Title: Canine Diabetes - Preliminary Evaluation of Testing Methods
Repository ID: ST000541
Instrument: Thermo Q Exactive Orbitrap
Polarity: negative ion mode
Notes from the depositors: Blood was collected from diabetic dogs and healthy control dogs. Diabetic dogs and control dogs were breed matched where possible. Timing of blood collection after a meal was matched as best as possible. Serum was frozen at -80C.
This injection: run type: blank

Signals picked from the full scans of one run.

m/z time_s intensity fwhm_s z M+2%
202.073 899 2.9e4 4 - -
135.068 899 2.8e4 3 - -
160.063 899 2.6e4 2 - -
116.796 900 6.6e4 2 - -
134.072 900 4.9e4 3 - -
792.534 900 3.0e4 2 - -
817.584 900 2.7e4 2 - -
153.868 900 1.6e5 169 - -
155.866 900 1.1e5 129 - -
138.067 900 6.3e4 8 - -
80.025 900 3.3e4 3 - -
173.083 900 2.9e4 4 - -
116.962 901 1.4e5 2 - -
324.834 901 2.6e4 10 - -
553.132 901 3.4e4 4 - -
90.009 902 1.2e5 1 - -
116.962 903 1.4e5 3 - -
817.589 903 3.1e4 2 - -
199.805 903 2.9e4 1 - -
112.999 903 1.1e5 7 - -
154.869 903 2.6e4 2 - -
116.895 903 1.5e5 7 - -
250.145 904 2.8e4 1 - -
116.795 904 7.2e4 2 - -
876.572 904 2.9e4 4 - -
90.009 905 9.3e4 1 - -
104.025 905 7.7e4 2 - -
117.062 905 7.4e4 1 - -
80.025 905 4.7e4 3 - -
82.041 905 3.4e4 15 - -
171.932 905 3.0e4 2 - -
874.563 905 1.1e5 37 - -
902.518 905 3.4e4 11 - -
271.228 905 1.2e5 3 1 -
297.243 905 8.2e4 2 1 -
329.233 905 3.1e4 4 - -
132.057 905 1.6e5 1 - -
157.052 905 1.6e5 1 - -
124.052 905 1.6e5 2 - -
134.036 905 1.5e5 1 - -
133.052 905 1.5e5 3 - -
118.041 905 1.4e5 2 - -
148.052 905 1.3e5 1 - -
171.067 905 1.2e5 1 - -
121.052 905 1.2e5 2 - -
159.067 905 9.6e4 1 - -
186.078 905 8.6e4 1 - -
107.025 905 8.5e4 2 - -
149.047 905 7.9e4 2 - -
147.067 905 7.2e4 1 - -
150.067 905 6.7e4 1 - -
172.063 905 6.0e4 1 - -
125.036 905 5.0e4 1 - -
164.047 905 4.9e4 1 - -
82.029 905 4.5e4 2 - -
140.047 905 4.4e4 1 - -
121.040 905 4.3e4 1 - -
189.078 905 4.1e4 1 - -
133.041 905 4.0e4 1 - -
173.083 905 4.0e4 2 - -
184.063 905 4.0e4 2 - -
299.259 905 3.9e4 3 - -
194.974 905 3.9e4 2 - -
202.073 905 3.7e4 1 - -
177.078 905 3.2e4 1 - -
146.036 905 3.1e4 2 - -
169.052 905 3.0e4 2 - -
161.083 905 2.9e4 2 - -
190.073 905 2.9e4 2 - -
173.047 905 2.9e4 1 - -
156.057 905 2.9e4 1 - -
159.031 905 2.6e4 2 - -
117.046 905 2.4e4 2 - -
116.895 906 1.5e5 2 - -
175.062 906 7.2e4 1 - -
134.072 906 6.2e4 1 - -
191.057 906 6.1e4 1 - -
119.025 906 5.2e4 3 - -
198.078 906 5.1e4 1 - -
158.047 906 5.0e4 1 - -
144.057 906 4.4e4 2 - -
160.063 906 3.5e4 2 - -
162.067 906 3.0e4 1 - -
225.089 906 2.9e4 2 - -
160.052 906 2.9e4 2 - -
213.089 906 2.7e4 1 - -
124.028 906 2.6e4 2 - -
83.930 906 3.6e4 19 - -
200.859 907 5.1e4 108 - -
100.905 907 2.5e4 1 - -
130.878 907 3.3e4 6 - -
800.543 907 5.4e4 67 - -
117.060 907 6.4e4 3 - -
116.796 908 5.9e4 2 - -
113.035 908 3.3e4 1 - -
269.212 908 7.8e4 2 1 -
116.962 908 1.6e5 6 - -
875.566 908 6.9e4 25 - -
950.517 908 2.8e4 4 - -
816.583 909 5.1e4 12 - -
